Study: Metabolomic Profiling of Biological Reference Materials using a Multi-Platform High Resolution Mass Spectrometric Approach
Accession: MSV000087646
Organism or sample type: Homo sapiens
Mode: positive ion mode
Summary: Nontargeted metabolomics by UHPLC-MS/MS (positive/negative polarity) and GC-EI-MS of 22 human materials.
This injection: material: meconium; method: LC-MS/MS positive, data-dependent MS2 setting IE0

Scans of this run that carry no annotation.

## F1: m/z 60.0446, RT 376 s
[54.006 0.9, 55.072 0.8, 56.022 0.7, 60.045 100.0]

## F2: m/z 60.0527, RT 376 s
[54.006 0.7, 55.034 0.7, 60.053 100.0]

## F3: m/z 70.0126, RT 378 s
[50.240 2.0, 52.524 2.2, 56.169 2.3, 56.965 100.0, 67.091 2.5, 67.510 19.9]

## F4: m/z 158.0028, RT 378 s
[78.997 3.1, 97.008 24.2, 106.992 30.3, 111.968 2.9, 125.003 100.0, 129.979 1.8, 158.003 1.8]

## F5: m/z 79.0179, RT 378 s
[50.038 1.3, 51.023 2.8, 51.439 1.6, 51.735 1.3, 52.031 2.0, 53.003 11.1, 53.039 10.1, 55.018 4.0, 56.965 100.0, 57.367 1.4, 58.505 3.9, 60.987 18.6, 61.011 1.9, 61.040 4.0, 67.510 24.2, 68.012 1.6, 76.515 25.3, 79.021 5.1]

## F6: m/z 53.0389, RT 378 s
[50.016 2.7, 51.023 6.1, 53.039 100.0]

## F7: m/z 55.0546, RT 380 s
[51.023 1.5, 53.003 16.1, 53.039 38.0, 55.055 100.0]

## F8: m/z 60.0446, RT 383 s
[60.045 100.0, 60.053 63.2, 60.081 55.9]

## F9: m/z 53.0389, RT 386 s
[50.015 2.5, 51.023 8.4, 53.039 100.0]

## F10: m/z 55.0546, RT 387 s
[51.023 1.1, 53.003 14.2, 53.039 37.0, 55.055 100.0]

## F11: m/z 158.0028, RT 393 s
[78.997 3.8, 97.008 23.1, 106.992 30.8, 116.071 1.4, 125.003 100.0, 148.019 1.9, 158.003 2.2]

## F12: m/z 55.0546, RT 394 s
[51.023 2.3, 53.003 14.9, 53.039 35.5, 55.055 100.0]

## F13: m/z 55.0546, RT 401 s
[51.023 1.5, 53.003 15.7, 53.014 2.3, 53.039 38.3, 55.055 100.0]

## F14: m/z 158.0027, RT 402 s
[78.997 4.2, 97.008 25.1, 106.992 32.0, 125.002 100.0, 148.019 1.2, 149.039 1.1, 158.003 2.4]

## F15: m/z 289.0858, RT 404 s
[85.065 4.4, 102.091 3.4, 122.027 6.3, 127.037 7.2, 128.071 4.2, 168.065 10.2, 179.047 2.5, 185.043 4.5, 186.076 3.5, 186.112 100.0, 203.052 13.4, 212.128 28.5, 218.048 3.8, 230.138 15.2, 289.088 44.0]

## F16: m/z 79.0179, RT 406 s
[50.015 2.7, 51.023 2.4, 52.031 14.2, 53.003 64.3, 53.039 9.8, 53.998 2.8, 54.010 2.8, 55.018 22.6, 55.569 1.7, 56.965 100.0, 58.505 3.7, 60.421 1.7, 60.987 9.8, 61.040 3.0, 67.510 24.0, 71.013 2.5, 71.658 1.8, 74.975 2.0, 76.515 19.0, 77.013 2.8]

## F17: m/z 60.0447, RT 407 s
[60.045 100.0, 60.053 18.3, 60.081 26.1]

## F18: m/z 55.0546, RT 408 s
[51.023 1.4, 53.003 17.0, 53.039 33.9, 55.055 100.0]

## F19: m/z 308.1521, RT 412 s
[60.082 1.3, 81.034 1.1, 83.050 3.4, 85.029 9.7, 86.097 8.0, 88.040 1.2, 97.030 1.7, 128.107 3.3, 132.102 3.9, 141.020 1.0, 174.113 2.6, 185.081 19.6, 210.113 1.8, 216.050 3.3, 226.107 7.2, 234.061 4.0, 244.118 34.7, 244.155 100.0, 262.128 31.4, 272.113 54.6, 290.123 64.2]

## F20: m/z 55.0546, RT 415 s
[51.023 1.3, 53.003 16.8, 53.039 35.4, 55.055 100.0]

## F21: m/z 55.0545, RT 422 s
[51.023 1.2, 53.003 18.3, 53.039 36.8, 55.055 100.0]

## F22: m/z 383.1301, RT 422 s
[136.062 9.1, 205.083 1.6, 234.062 10.0, 251.088 100.0, 383.131 16.0]

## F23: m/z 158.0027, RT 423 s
[78.997 3.5, 97.008 23.5, 106.992 29.1, 125.003 100.0, 148.018 1.3, 158.003 2.1]

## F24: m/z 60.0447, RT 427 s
[60.045 100.0, 60.081 20.1]

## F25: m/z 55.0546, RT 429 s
[51.023 1.6, 53.003 15.3, 53.039 35.5, 55.055 100.0]

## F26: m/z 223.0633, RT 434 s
[53.976 4.6, 88.994 4.6, 92.079 7.3, 156.001 7.4, 198.048 12.4, 199.998 9.4, 205.097 16.5, 207.031 13.9, 209.012 6.9, 223.063 100.0]

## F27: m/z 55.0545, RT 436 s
[51.023 1.4, 53.003 14.8, 53.039 31.4, 55.055 100.0]

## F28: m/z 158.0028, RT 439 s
[78.997 3.3, 97.008 23.8, 106.992 30.8, 125.003 100.0, 130.065 1.1, 148.019 1.3, 158.003 1.4]

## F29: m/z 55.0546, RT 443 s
[50.042 0.9, 51.023 1.3, 53.003 16.9, 53.039 33.7, 55.055 100.0]

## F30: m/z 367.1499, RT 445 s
[110.071 25.8, 111.075 10.2, 130.065 9.9, 144.081 23.2, 156.077 31.3, 157.080 10.0, 184.075 8.1, 188.071 54.7, 200.070 7.0, 202.086 33.4, 205.096 32.3, 229.097 58.6, 230.081 100.0, 240.103 6.7, 247.107 83.6, 254.080 9.3, 258.112 33.4, 261.087 7.9, 262.091 8.0, 271.106 8.7, 276.122 29.2, 284.090 14.8, 296.094 11.4, 314.101 18.1, 331.128 17.4, 332.112 42.7, 349.136 14.9, 350.123 30.0]

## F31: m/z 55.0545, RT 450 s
[51.023 2.3, 53.003 18.0, 53.039 40.3, 55.055 100.0]

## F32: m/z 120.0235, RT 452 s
[60.987 2.1, 74.006 1.6, 78.930 1.5, 78.997 9.5, 91.054 0.8, 92.058 1.7, 92.081 1.9, 93.070 2.0, 97.008 65.2, 102.013 3.8, 102.021 0.7, 103.054 7.2, 120.024 100.0]

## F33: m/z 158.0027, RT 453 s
[78.997 3.0, 97.008 22.2, 106.992 30.7, 125.003 100.0, 148.019 1.6, 158.003 3.0]

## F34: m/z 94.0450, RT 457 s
[53.039 11.2, 53.082 6.0, 66.046 7.8, 71.029 100.0, 80.034 53.0, 94.041 7.0]

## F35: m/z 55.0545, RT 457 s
[50.020 0.8, 51.023 1.6, 53.003 15.8, 53.039 34.8, 55.055 100.0]

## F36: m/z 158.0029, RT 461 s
[78.997 4.0, 97.008 24.6, 106.992 30.6, 112.022 7.0, 125.003 100.0, 139.055 1.2, 140.016 5.0, 148.018 1.1, 152.997 1.1, 158.003 2.6]

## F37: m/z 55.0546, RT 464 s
[51.023 1.7, 53.003 18.2, 53.039 38.4, 55.055 100.0]

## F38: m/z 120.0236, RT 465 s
[60.987 2.6, 74.006 3.2, 74.060 1.0, 78.930 1.8, 78.997 9.2, 92.050 2.0, 92.057 1.6, 93.070 1.0, 96.941 1.2, 97.008 63.0, 99.012 0.9, 102.013 3.4, 102.022 0.9, 103.054 4.2, 120.024 100.0]

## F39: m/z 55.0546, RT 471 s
[51.023 1.6, 53.003 16.3, 53.039 39.9, 55.055 100.0]

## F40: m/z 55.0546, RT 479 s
[51.023 1.5, 51.135 1.0, 53.003 18.3, 53.039 40.2, 55.055 100.0]

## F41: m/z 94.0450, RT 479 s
[53.039 18.7, 65.038 3.9, 66.047 8.5, 69.027 3.6, 71.029 100.0, 75.017 3.4, 80.034 49.1, 89.040 3.9, 92.053 6.2, 94.041 14.5]

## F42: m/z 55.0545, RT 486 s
[51.023 1.8, 53.003 15.5, 53.039 36.3, 55.055 100.0]

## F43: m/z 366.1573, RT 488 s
[88.039 15.0, 91.054 6.1, 93.070 22.4, 107.085 12.3, 109.065 10.7, 122.027 6.0, 123.080 17.6, 126.055 5.8, 135.080 50.0, 138.055 23.6, 141.091 21.5, 144.066 5.0, 153.091 100.0, 168.066 12.1, 171.101 65.1, 186.076 10.0, 187.078 7.0, 204.087 9.6, 215.128 7.1, 227.128 35.1, 235.082 15.9, 245.139 23.2, 246.095 7.9, 274.110 10.4, 331.121 8.7, 348.150 16.5, 349.130 8.8, 366.160 59.3]

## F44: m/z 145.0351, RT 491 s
[62.929 1.4, 71.049 3.2, 85.028 3.8, 97.008 6.0, 99.044 14.4, 104.009 1.1, 105.070 1.2, 116.966 1.5, 117.070 4.3, 121.966 8.3, 122.019 100.0, 127.039 5.0]

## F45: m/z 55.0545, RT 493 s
[51.023 1.9, 53.003 16.6, 53.039 38.0, 55.055 100.0]

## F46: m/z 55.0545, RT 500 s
[53.003 15.9, 53.039 34.8, 55.055 100.0]

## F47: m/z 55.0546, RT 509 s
[51.023 1.6, 53.003 17.9, 53.039 32.7, 55.055 100.0]

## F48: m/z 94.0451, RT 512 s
[53.039 16.2, 62.024 3.0, 71.029 100.0, 77.006 9.7, 80.034 49.0, 92.052 7.4, 92.058 5.5, 94.041 4.3]

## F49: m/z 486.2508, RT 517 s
[81.070 3.6, 85.065 4.7, 92.079 3.3, 100.076 9.4, 121.102 5.9, 175.111 2.9, 197.132 3.2, 199.148 4.1, 209.132 9.7, 211.149 3.7, 223.148 3.4, 225.163 2.9, 227.143 7.8, 235.147 9.6, 253.159 14.7, 267.173 5.6, 293.225 3.1, 307.241 4.1, 317.226 45.3, 323.237 9.5, 335.236 100.0, 340.263 27.6, 352.263 75.2, 353.247 30.2, 358.274 24.2, 370.274 60.0, 388.284 20.3, 406.297 10.2]

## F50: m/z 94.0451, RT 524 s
[53.039 9.5, 62.024 2.4, 71.029 100.0, 77.006 7.1, 80.034 50.3, 92.053 7.1, 92.058 3.6, 94.041 3.7]

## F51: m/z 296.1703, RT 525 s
[69.070 57.6, 76.039 40.6, 81.070 40.9, 83.049 90.1, 85.029 48.7, 85.098 41.3, 86.909 35.7, 88.039 49.8, 92.079 76.5, 97.065 37.4, 103.039 80.0, 123.081 65.8, 126.022 100.0, 137.096 40.1, 203.142 40.6, 221.153 85.1, 232.116 41.2, 252.142 58.2, 278.148 41.1]
